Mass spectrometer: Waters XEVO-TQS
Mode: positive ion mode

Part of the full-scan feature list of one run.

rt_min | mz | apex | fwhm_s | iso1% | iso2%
9.00 | 832.626 | 2.7e7 | 43 | - | -
9.02 | 833.074 | 2.9e7 | 27 | - | -
9.10 | 240.394 | 2.7e7 | 24 | - | -
9.12 | 714.598 | 2.7e7 | 22 | - | -
9.14 | 240.266 | 2.7e7 | 19 | - | -
9.14 | 832.306 | 2.6e7 | 15 | - | -
9.23 | 831.602 | 2.6e7 | 13 | - | -
9.25 | 694.756 | 2.7e7 | 11 | - | -
9.31 | 833.842 | 2.5e7 | 16 | - | -
9.35 | 535.757 | 2.6e7 | 42 | - | -
9.42 | 173.236 | 2.8e7 | 18 | - | -
9.46 | 172.852 | 2.6e7 | 7 | - | -
9.46 | 172.916 | 2.6e7 | 14 | - | -
9.54 | 173.108 | 3.0e7 | 22 | - | -
9.54 | 173.044 | 2.9e7 | 25 | - | -
9.56 | 173.172 | 2.9e7 | 27 | - | -
9.58 | 172.980 | 2.9e7 | 17 | - | -
9.69 | 831.602 | 2.6e7 | 13 | - | -
9.82 | 833.906 | 2.5e7 | 11 | - | -
9.86 | 240.138 | 2.6e7 | 8 | - | -
